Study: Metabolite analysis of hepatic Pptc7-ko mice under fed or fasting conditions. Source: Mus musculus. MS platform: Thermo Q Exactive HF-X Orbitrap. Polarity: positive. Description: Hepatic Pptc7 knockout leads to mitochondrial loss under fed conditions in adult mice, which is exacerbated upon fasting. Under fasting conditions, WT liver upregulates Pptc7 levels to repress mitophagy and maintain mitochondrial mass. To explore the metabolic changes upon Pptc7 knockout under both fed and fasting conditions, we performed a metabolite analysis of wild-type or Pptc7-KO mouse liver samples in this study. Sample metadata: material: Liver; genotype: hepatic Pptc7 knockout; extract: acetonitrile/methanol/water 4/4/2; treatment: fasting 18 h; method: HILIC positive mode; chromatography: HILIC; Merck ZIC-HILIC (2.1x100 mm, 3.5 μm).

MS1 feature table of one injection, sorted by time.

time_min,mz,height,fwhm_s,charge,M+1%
10.78,241.0488,5.6e5,5,-,-
10.78,255.0645,5.3e5,3,-,-
10.78,173.0921,5.3e5,4,-,-
10.78,791.5116,5.1e5,3,1,41
10.78,205.0818,4.4e5,3,-,-
10.78,352.0550,4.2e5,6,-,-
10.78,794.5223,2.6e5,3,-,-
10.78,127.0868,2.5e5,5,-,-
10.79,100.0874,1.8e6,6,-,-
10.79,381.1590,1.6e6,9,1,22
10.79,133.0739,1.2e6,4,-,-
10.79,292.1754,7.8e5,7,-,-
10.79,212.1006,4.5e5,3,-,-
10.79,554.0783,3.2e5,3,-,-
10.79,665.4597,2.8e5,5,-,-
10.79,332.1703,2.7e5,4,-,-
10.79,708.5108,2.7e5,3,-,-
10.79,261.1266,5.4e5,12,-,-
10.79,620.0996,4.4e5,3,-,-
10.79,318.2996,3.4e5,9,-,-
10.80,104.0710,2.9e6,3,-,-
10.80,133.0608,1.3e6,2,-,-
10.80,74.0971,1.0e6,13,-,-
10.80,169.9859,8.5e5,2,-,-
10.80,104.9927,7.1e5,4,-,-
10.80,140.0683,5.2e5,6,-,-
10.80,144.9823,4.5e5,5,-,-
10.80,130.1591,3.4e5,27,-,-
10.80,370.0978,3.2e5,3,-,-
10.81,126.0221,2.6e6,5,-,-
10.81,233.1132,2.4e6,6,1,12
10.81,218.1136,1.1e6,4,-,-
10.81,222.0550,5.6e5,7,-,-
10.81,260.0950,4.8e5,10,-,-
10.81,474.1458,3.5e5,3,-,-
10.81,240.0955,3.4e5,2,-,-
10.81,69.0454,3.2e5,7,-,-
10.81,340.1732,2.6e5,3,-,-
10.81,302.3056,2.5e5,19,-,-
10.82,348.2016,3.0e6,6,1,18
10.82,396.1684,2.5e6,4,1,17
10.82,130.0611,2.4e6,4,-,-
10.82,394.1525,7.3e5,10,1,24
10.82,86.0606,6.2e5,6,-,-
10.82,319.5853,4.4e5,5,-,-
10.82,128.0820,3.9e5,6,-,-
10.82,244.2635,2.6e5,34,-,-
10.83,605.0169,3.3e5,5,-,-
10.83,576.0740,3.1e5,7,-,-
10.83,244.0750,2.6e5,6,-,-
10.84,380.1551,2.1e6,16,-,-
10.84,318.5586,7.7e5,4,-,-
10.84,317.8190,7.3e5,3,-,-
10.84,611.0267,6.3e5,6,-,-
10.84,874.1454,4.0e5,4,-,-
10.84,150.0948,3.7e5,13,-,-
10.84,261.1016,3.5e5,4,-,-
10.84,315.8079,2.8e5,7,-,-
10.84,316.5391,2.8e5,7,-,-
10.84,305.1346,2.7e5,3,-,-
10.85,347.1561,2.6e6,3,1,11
10.85,148.1772,9.7e5,6,-,-
10.85,309.1293,7.4e5,10,-,-
10.85,716.1208,7.3e5,4,-,-
10.85,345.1747,3.0e5,4,-,-
10.85,438.1788,2.9e5,6,-,-
10.86,97.0289,1.9e6,5,-,-
10.86,292.1213,6.5e5,5,-,-
10.86,699.1158,5.2e5,4,-,-
10.86,332.1562,5.0e5,3,-,-
10.86,87.0559,4.8e5,6,-,-
10.86,766.5170,2.7e5,4,1,45
10.87,144.1020,1.7e6,8,1,11
10.87,809.0120,1.7e6,3,1,21
10.87,642.0945,8.0e5,4,-,-
10.87,567.0626,7.5e5,5,-,-
10.87,131.0340,7.5e5,4,-,-
10.87,307.0326,4.2e5,3,-,-
10.87,116.0345,2.5e5,7,-,-
10.88,552.0628,2.6e6,4,1,20
10.88,175.0826,2.5e6,4,1,7
10.88,331.1861,1.5e6,6,1,20
10.88,149.0576,1.4e6,4,-,-
10.88,810.5061,1.2e6,4,1,44
10.88,426.9913,1.1e6,6,-,-
10.88,85.0289,8.6e5,7,-,-
10.88,247.1289,8.4e5,4,-,-
10.88,189.0870,7.6e5,7,-,-
10.88,148.5026,6.2e5,2,-,-
10.88,147.6206,6.0e5,3,-,-
10.88,315.1299,5.3e5,6,-,-
10.88,270.0641,4.9e5,3,-,-
10.88,80.0501,4.1e5,6,-,-
10.88,226.0377,3.8e5,4,-,-
10.88,150.0759,3.5e5,4,-,-
10.88,415.2113,3.2e5,7,-,-
10.89,304.1617,4.6e5,4,-,-
10.89,172.0604,2.7e5,5,-,-
10.90,249.1080,7.5e5,4,-,-
10.90,328.1388,4.7e5,5,-,-
